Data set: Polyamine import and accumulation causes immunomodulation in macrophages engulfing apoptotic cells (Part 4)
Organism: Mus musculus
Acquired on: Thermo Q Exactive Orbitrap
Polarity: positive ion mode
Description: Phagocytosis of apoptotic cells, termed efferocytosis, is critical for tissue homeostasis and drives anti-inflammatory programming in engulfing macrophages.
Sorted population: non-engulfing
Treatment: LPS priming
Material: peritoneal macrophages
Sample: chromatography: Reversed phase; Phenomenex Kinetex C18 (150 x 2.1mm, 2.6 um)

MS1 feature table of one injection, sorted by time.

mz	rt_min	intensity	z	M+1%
276.836	0.69	4.4e5	-	-
116.995	0.69	4.1e5	-	-
240.859	0.69	3.8e5	-	-
496.737	0.69	3.4e5	-	-
460.760	0.69	3.1e5	-	-
412.737	0.69	2.8e5	-	-
494.740	0.69	2.7e5	-	-
470.696	0.69	2.5e5	-	-
392.753	0.69	2.5e5	-	-
113.060	0.69	2.5e5	-	-
390.755	0.69	2.4e5	-	-
166.934	0.69	2.3e5	-	-
520.716	0.69	1.9e5	-	-
574.680	0.69	1.7e5	-	-
306.870	0.69	1.5e5	-	-
300.815	0.69	1.1e5	-	-
124.938	0.70	8.3e5	-	-
458.763	0.70	3.6e5	-	-
518.719	0.70	3.3e5	-	-
144.952	0.70	2.7e5	-	-
482.742	0.70	1.4e5	-	-
374.781	0.70	7.9e5	-	-
139.050	0.70	5.2e5	-	-
320.817	0.70	4.9e5	-	-
576.678	0.70	2.2e5	-	-
550.654	0.70	1.4e5	-	-
422.786	0.70	1.3e5	-	-
462.757	0.70	1.3e5	-	-
96.045	0.70	1.2e5	-	-
136.022	0.70	1.1e5	-	-
264.778	0.70	1.1e5	-	-
322.737	0.70	1.0e5	-	-
342.846	0.71	1.3e6	-	-
86.061	0.71	9.2e5	-	-
400.805	0.71	6.1e5	-	-
202.903	0.71	6.0e5	-	-
436.782	0.71	4.6e5	-	-
438.778	0.71	4.5e5	-	-
402.802	0.71	3.4e5	-	-
516.722	0.71	2.9e5	-	-
84.058	0.71	2.7e5	-	-
182.902	0.71	2.6e5	-	-
358.820	0.71	2.5e5	-	-
261.130	0.71	2.4e5	-	-
128.143	0.71	2.2e5	-	-
199.180	0.71	2.1e5	-	-
324.734	0.71	1.8e5	-	-
440.775	0.71	1.3e5	-	-
194.096	0.71	1.2e5	-	-
454.752	0.71	1.2e5	-	-
136.112	0.71	1.1e5	-	-
520.764	0.71	9.2e4	-	-
394.797	0.71	8.8e4	-	-
95.061	0.71	8.7e4	-	-
284.888	0.71	1.2e6	-	-
171.149	0.71	1.2e6	-	-
183.974	0.71	9.9e5	-	-
322.862	0.71	6.2e5	-	-
378.823	0.71	4.9e5	-	-
344.843	0.71	4.4e5	-	-
404.847	0.71	3.8e5	-	-
100.989	0.71	3.7e5	-	-
380.820	0.71	3.2e5	-	-
336.839	0.71	2.7e5	-	-
144.077	0.71	1.9e5	-	-
440.823	0.71	1.9e5	-	-
300.862	0.71	1.8e5	-	-
558.886	0.71	1.6e5	-	-
498.781	0.71	1.6e5	-	-
462.805	0.71	1.6e5	-	-
416.779	0.71	1.5e5	-	-
206.820	0.71	1.4e5	-	-
208.817	0.71	1.4e5	-	-
160.920	0.71	1.3e5	-	-
233.871	0.71	1.0e5	-	-
560.883	0.71	9.8e4	-	-
264.910	0.71	9.6e4	-	-
191.885	0.71	9.2e4	-	-
79.022	0.72	1.5e5	-	-
382.865	0.73	1.1e6	-	-
278.880	0.73	6.3e5	-	-
98.072	0.73	3.8e5	-	-
442.969	0.73	2.9e5	-	-
420.987	0.73	2.4e5	-	-
244.896	0.73	1.9e5	-	-
502.823	0.73	1.8e5	-	-
284.163	0.73	1.5e5	-	-
500.928	0.73	1.4e5	-	-
398.839	0.73	1.4e5	-	-
290.802	0.73	1.1e5	-	-
270.817	0.73	1.0e5	-	-
325.015	0.73	9.8e4	-	-
85.048	0.73	9.5e4	-	-
312.952	0.73	8.7e4	-	-
240.109	0.73	7.2e4	-	-
121.053	0.73	7.1e4	-	-
213.184	0.73	6.9e4	-	-
360.883	0.73	3.9e5	-	-
338.901	0.73	3.0e5	-	-
268.820	0.73	1.5e5	-	-
480.842	0.73	1.5e5	-	-
167.042	0.73	1.3e5	-	-
256.898	0.73	1.1e5	-	-
214.942	0.73	1.1e5	-	-
136.062	0.73	1.0e5	-	-
139.123	0.73	9.8e4	-	-
292.915	0.73	7.5e4	-	-
268.103	0.74	1.9e5	-	-
458.860	0.74	1.1e5	-	-
179.064	0.74	8.4e4	-	-
80.974	0.74	5.3e4	-	-
139.050	0.74	5.2e5	-	-
261.036	0.74	4.5e5	-	-
137.046	0.74	4.4e5	-	-
258.110	0.74	4.1e5	-	-
121.040	0.74	3.8e5	-	-
251.888	0.74	3.2e5	-	-
313.888	0.74	2.2e5	-	-
148.042	0.74	1.5e5	-	-
187.126	0.74	1.3e5	-	-
148.060	0.74	9.8e4	-	-
126.022	0.74	7.6e4	-	-
392.820	0.74	7.5e4	-	-
195.138	0.74	6.6e4	-	-
113.035	0.74	6.5e4	-	-
134.081	0.74	5.5e4	-	-
414.176	0.75	1.9e5	-	-
122.060	0.75	1.7e5	-	-
147.076	0.75	1.4e5	-	-
157.086	0.75	1.4e5	-	-
265.022	0.75	9.2e4	-	-
414.970	0.75	8.2e4	-	-
370.838	0.75	7.6e4	-	-
146.027	0.75	6.9e4	-	-
436.877	0.75	6.5e4	-	-
117.074	0.75	6.2e4	-	-
164.070	0.75	6.1e4	-	-
152.071	0.75	5.8e4	-	-
225.015	0.75	5.0e4	-	-
113.024	0.75	4.7e4	-	-
198.097	0.76	8.4e5	-	-
315.079	0.76	2.5e5	-	-
180.086	0.76	2.0e5	-	-
196.961	0.76	1.7e5	-	-
226.128	0.76	1.5e5	-	-
326.161	0.76	1.3e5	-	-
307.997	0.76	8.5e4	-	-
137.096	0.76	5.9e4	-	-
296.020	0.76	5.5e4	-	-
436.952	0.76	5.1e4	-	-
102.055	0.76	8.6e5	-	-
144.982	0.76	5.0e5	-	-
270.933	0.76	4.6e5	-	-
291.906	0.76	4.1e5	-	-
213.983	0.76	4.0e5	-	-
112.076	0.76	2.6e5	-	-
332.933	0.76	2.6e5	-	-
110.060	0.76	1.3e5	-	-
316.994	0.76	1.3e5	-	-
200.007	0.76	1.2e5	-	-
348.857	0.76	9.0e4	-	-
228.232	0.76	8.6e4	-	-
175.090	0.76	8.1e4	-	-
354.866	0.76	6.0e4	-	-
148.097	0.76	6.0e4	-	-
309.994	0.76	5.7e4	-	-
389.882	0.76	5.3e4	-	-
159.076	0.76	4.7e4	-	-
81.045	0.76	4.7e4	-	-
151.112	0.76	3.7e4	-	-
107.071	0.77	4.6e5	-	-
146.980	0.77	1.9e5	-	-
272.929	0.77	1.5e5	-	-
297.916	0.77	1.4e5	-	-
253.885	0.77	1.0e5	-	-
203.139	0.77	7.8e4	-	-
260.010	0.77	7.0e4	-	-
89.080	0.77	6.9e4	-	-
153.055	0.77	6.4e4	-	-
373.910	0.77	6.3e4	-	-
156.066	0.77	5.2e4	-	-
104.046	0.77	4.8e4	-	-
209.120	0.77	5.0e4	-	-
198.010	0.78	3.5e5	-	-
275.934	0.78	2.9e5	-	-
158.981	0.78	2.7e5	-	-
210.127	0.78	2.4e5	-	-
89.060	0.78	1.9e5	-	-
73.085	0.78	1.1e5	-	-
175.913	0.78	1.1e5	-	-
245.945	0.78	1.0e5	-	-
199.169	0.78	8.4e4	-	-
272.862	0.78	6.4e4	-	-
227.911	0.78	6.2e4	-	-
256.889	0.78	5.2e4	-	-
226.959	0.78	5.1e4	-	-
218.984	0.78	1.3e6	1	5
229.906	0.78	8.9e5	-	-
111.092	0.78	4.3e5	-	-
235.916	0.78	1.8e5	-	-
